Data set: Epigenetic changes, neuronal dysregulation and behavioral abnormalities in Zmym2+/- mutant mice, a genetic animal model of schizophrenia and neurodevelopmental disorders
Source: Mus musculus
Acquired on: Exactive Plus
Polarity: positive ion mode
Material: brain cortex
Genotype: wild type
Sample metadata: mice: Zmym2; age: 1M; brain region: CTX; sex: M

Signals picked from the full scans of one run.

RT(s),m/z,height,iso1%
698,719.575,2.2e5,-
698,728.635,9.0e4,61
699,1058.854,2.0e5,65
699,735.548,1.0e5,42
699,841.670,2.6e5,54
699,714.620,2.3e5,59
699,720.579,1.3e5,-
699,621.639,9.2e4,-
699,625.591,7.7e4,-
700,251.048,7.6e4,-
700,829.670,2.9e5,55
700,620.636,1.7e5,-
700,582.620,1.5e5,36
700,970.788,1.4e5,-
700,587.575,9.0e4,-
700,258.280,7.5e4,-
701,975.742,9.1e4,73
701,971.791,1.1e5,38
702,810.754,5.6e5,-
702,817.670,3.7e5,61
702,1088.905,9.4e4,68
703,696.688,2.4e5,59
703,946.787,1.6e5,69
703,701.643,1.3e5,-
703,951.743,1.2e5,58
703,799.750,7.7e4,-
704,256.264,1.2e5,-
704,863.693,4.1e5,61
704,887.790,7.4e4,-
704,901.652,2.8e5,62
705,985.278,1.0e5,-
705,981.281,7.4e5,87
705,619.546,1.1e5,-
705,980.280,7.2e5,-
706,917.701,5.1e5,64
706,910.787,4.6e5,69
706,846.756,4.0e5,58
706,851.712,2.1e5,61
707,696.578,3.0e5,-
707,704.635,2.5e5,60
707,711.549,1.7e5,50
707,329.006,8.0e4,-
707,690.620,5.1e5,55
707,867.684,8.4e4,-
707,834.756,7.0e5,56
707,695.575,5.2e5,-
707,697.582,8.3e4,-
708,839.712,4.0e5,61
708,855.685,1.6e5,47
708,608.635,5.4e5,-
708,613.591,2.4e5,42
708,339.346,1.9e5,-
708,1001.758,1.1e5,81
708,592.612,9.9e4,-
708,996.804,2.1e5,74
710,645.559,4.3e5,49
710,843.685,3.6e5,62
710,609.639,2.3e5,26
710,640.605,1.7e5,49
710,904.746,1.7e5,32
710,591.609,1.7e5,-
710,654.620,1.2e5,49
710,936.803,3.6e5,71
710,945.722,1.1e5,-
710,661.534,9.4e4,51
710,290.297,1.2e5,-
711,886.788,1.3e5,69
711,872.772,5.7e5,61
711,943.717,4.3e5,62
711,877.728,3.5e5,66
711,929.749,2.3e5,-
711,893.701,1.2e5,60
711,596.635,9.6e4,-
711,634.651,1.9e5,54
712,831.686,2.7e5,50
712,815.711,7.2e5,51
713,427.379,7.4e4,-
713,715.658,1.2e5,46
713,861.775,9.6e4,-
713,710.703,2.5e5,58
714,972.803,5.6e5,76
714,977.759,3.2e5,72
714,993.734,1.3e5,90
714,860.771,1.8e5,-
714,986.819,1.2e5,62
714,416.375,7.2e4,-
715,865.727,9.0e4,58
715,671.575,1.8e5,54
715,634.563,8.6e4,-
716,948.803,2.3e5,70
716,953.759,1.5e5,69
716,912.802,1.5e5,54
716,898.787,5.7e5,67
716,903.743,4.0e5,63
716,666.620,2.0e5,52
717,853.727,6.6e5,58
717,633.560,1.4e5,-
717,869.701,2.5e5,56
717,919.717,1.5e5,68
717,680.635,9.2e4,63
718,879.743,6.6e5,56
718,841.727,4.9e5,60
718,888.803,2.2e5,67
718,895.716,2.5e5,52
718,857.701,2.1e5,60
718,622.651,1.9e5,56
720,627.607,9.3e4,-
722,433.332,1.5e5,-
722,551.504,7.6e4,-
723,729.674,1.1e5,59
723,610.651,1.1e5,-
723,724.719,2.1e5,-
724,914.818,1.7e5,-
724,921.732,1.6e5,-
725,905.758,5.4e5,64
725,945.732,4.4e5,62
725,938.819,4.2e5,63
725,862.787,3.6e5,-
725,725.723,1.2e5,-
725,650.719,8.3e4,-
725,863.791,2.4e5,-
725,243.942,1.0e5,-
725,287.968,8.8e4,-
726,867.743,1.9e5,57
726,883.715,8.1e4,-
727,871.716,7.5e5,64
728,647.576,3.6e5,43
729,636.667,1.7e5,45
729,642.622,1.4e5,41
729,656.637,8.8e4,53
729,663.549,7.9e4,-
729,955.775,1.9e5,67
730,950.819,3.1e5,65
730,971.748,8.4e4,83
730,905.759,6.3e5,66
730,921.732,2.6e5,54
730,914.819,2.2e5,70
732,843.743,3.7e5,65
732,859.716,1.4e5,62
733,890.819,4.8e5,65
733,683.654,1.1e5,-
733,739.739,8.6e4,-
734,673.591,4.9e5,51
734,897.733,4.5e5,63
734,689.565,1.5e5,56
734,668.635,4.5e5,47
734,682.651,2.1e5,-
734,369.385,1.8e5,-
734,743.690,7.6e4,46
734,738.735,1.4e5,-
736,1054.300,5.6e5,97
736,926.819,4.3e5,66
736,931.774,2.7e5,70
736,947.749,1.2e5,68
736,940.834,1.1e5,74
737,885.732,8.3e4,-
738,869.759,2.2e5,51
738,464.375,7.7e4,-
739,916.835,3.2e5,63
739,923.748,3.1e5,62
739,377.269,8.9e4,-
742,866.818,7.6e5,60
742,873.732,6.5e5,57
743,413.267,4.8e5,23
743,429.241,2.7e5,-
743,220.167,1.3e5,-
745,957.790,9.3e4,-
745,327.079,1.0e5,-
745,236.062,7.2e4,-
745,952.835,1.4e5,58
746,752.750,7.6e4,56
747,287.082,7.2e4,-
748,893.838,3.2e5,31
748,900.752,2.8e5,41
749,892.834,4.5e5,-
749,899.748,4.5e5,-
751,949.764,1.0e5,55
751,942.850,9.6e4,64
752,928.835,3.2e5,66
752,245.132,1.6e5,-
752,933.791,2.5e5,61
753,317.325,4.7e5,-
753,871.775,1.4e5,55
754,905.838,3.4e5,32
754,909.790,3.4e5,-
754,867.823,1.6e5,32
754,675.607,1.2e5,49
754,919.853,8.9e4,-
754,836.809,8.1e4,51
754,925.764,1.3e5,65
754,904.835,4.9e5,-
754,316.286,8.2e4,-
755,910.793,2.2e5,31
755,918.850,1.5e5,-
761,930.852,7.4e4,70
761,402.359,1.5e5,-
765,885.790,6.2e5,63
765,894.851,2.9e5,59
765,901.765,2.6e5,67
766,304.285,2.2e5,-
768,419.353,7.6e4,-
770,927.780,8.3e4,69
771,911.806,2.0e5,67
771,920.866,1.0e5,-
771,244.264,3.5e5,-
771,906.851,2.8e5,61
772,843.779,7.4e4,-
772,272.295,1.7e5,-
775,404.237,1.7e5,-
780,364.257,2.0e5,-
780,245.052,9.4e4,-
782,353.267,3.7e5,-
782,457.272,2.4e5,-
782,236.084,8.3e4,-
788,368.426,1.3e5,-
788,434.170,1.2e5,-
788,238.078,7.6e4,-
789,310.238,1.8e5,-
789,319.929,7.6e4,-
789,908.866,2.0e5,62
789,236.084,7.8e4,-
790,360.324,2.1e5,-
790,913.821,1.4e5,61
791,920.866,9.3e4,59
791,426.219,7.9e4,-
791,236.083,7.5e4,-
797,236.084,8.2e4,-
798,393.299,8.1e4,-
799,236.062,7.7e4,-
799,226.181,7.2e4,-
799,434.276,2.6e5,-
800,365.278,1.1e5,-
800,380.046,8.2e4,-
802,242.949,9.1e4,-
802,388.255,7.5e4,-
803,939.838,8.1e4,-
803,934.882,1.0e5,65
804,422.327,2.0e5,-
804,330.969,7.4e4,-
805,238.068,5.7e5,-
805,394.296,2.2e5,-
805,346.965,2.0e5,-
805,922.882,1.5e5,-
805,310.937,1.1e5,-
805,262.982,1.1e5,-
805,927.838,9.0e4,75
806,923.886,8.5e4,-
806,360.980,8.5e4,-
806,239.149,8.4e4,-
806,424.898,7.9e4,-
806,365.106,1.2e5,-
807,248.966,3.2e5,-
807,236.060,8.9e4,-
809,918.888,1.0e5,-
809,923.843,9.5e4,-
809,230.248,1.2e5,-
810,220.934,1.2e5,-
810,414.952,9.0e4,-
811,302.938,3.9e5,-
811,381.298,3.6e5,-
811,226.952,3.6e5,-
811,234.951,3.5e5,-
811,316.954,2.2e5,-
811,399.252,1.5e5,-
811,288.923,2.8e5,-
812,332.949,2.0e5,-
812,284.994,1.7e5,-
812,236.084,8.6e4,-
813,400.937,7.4e4,-
813,304.059,8.7e4,-
815,252.046,4.5e5,-
816,370.926,1.2e5,-
816,356.910,7.7e4,-
817,227.040,9.3e4,-
817,364.909,9.3e4,-
817,948.897,8.3e4,-
817,236.062,7.2e4,-
818,296.921,1.0e5,-
818,236.084,8.8e4,-
818,312.058,1.8e5,-
818,270.978,6.6e5,-
818,264.961,1.4e5,-
818,438.913,9.4e4,-
819,278.977,1.6e5,-
819,936.897,1.4e5,66
819,382.302,9.1e4,-
819,941.854,8.6e4,-
819,330.069,8.2e4,-
819,378.925,8.1e4,-
819,308.987,7.7e4,-
820,228.934,1.1e5,-
821,324.252,9.0e4,-
822,425.215,3.1e5,-
822,315.004,2.9e5,-
822,240.967,2.0e5,-
822,236.062,8.3e4,-
822,337.273,7.2e4,-
823,298.043,1.2e5,-
823,384.941,7.3e4,-
824,385.236,2.1e5,-
825,242.212,8.9e4,-
825,259.067,7.5e4,-
826,239.071,7.2e4,-
832,950.913,8.3e4,72
838,946.918,1.1e5,69
838,951.874,1.0e5,73
838,331.994,9.1e4,-
851,449.361,7.5e4,-
853,277.922,9.1e4,-
853,362.900,1.0e5,-
853,964.929,7.3e4,-
853,407.314,7.2e4,-
855,311.127,1.3e5,-
855,335.166,1.1e5,23
855,349.181,9.9e4,-
856,357.147,7.9e4,-
856,444.369,7.3e4,-
856,285.059,9.5e4,-
857,356.883,1.1e5,-
857,280.103,1.8e5,-
858,344.227,1.5e5,-
858,460.295,8.8e4,-
859,358.242,7.8e4,25
860,336.311,7.7e4,-
860,330.210,1.2e5,-
860,380.338,9.2e4,-
861,424.364,1.2e5,-
861,468.391,9.6e4,-
862,665.513,8.0e4,52
863,231.908,1.5e5,-
863,245.924,1.2e5,-
863,643.529,1.1e5,45
863,263.934,8.4e4,-
863,313.911,9.5e4,-
863,272.960,1.3e5,-
863,312.058,3.0e5,14
863,298.043,2.4e5,-
863,256.965,1.5e5,-
863,375.882,9.6e4,-
864,310.937,2.1e5,8
864,457.273,7.4e4,31
864,260.960,2.6e5,7
864,258.944,1.5e5,-
864,274.975,1.4e5,-
864,372.908,2.8e5,9
865,242.949,7.3e5,6
865,296.921,3.1e5,7
865,344.876,2.3e5,-
865,246.944,2.2e5,-
865,474.834,9.8e4,-
865,402.918,8.7e4,-
865,412.864,8.4e4,-
865,358.892,3.8e5,8
865,282.906,1.7e5,-
865,426.880,1.5e5,-
865,488.850,1.4e5,13
865,386.923,1.2e5,-
865,440.895,1.1e5,11
865,388.903,7.3e4,-
865,502.866,1.2e5,12
866,252.046,2.4e5,-
866,246.907,8.8e4,-
866,246.206,7.7e4,-
869,836.545,1.9e5,51
879,278.233,1.2e5,-
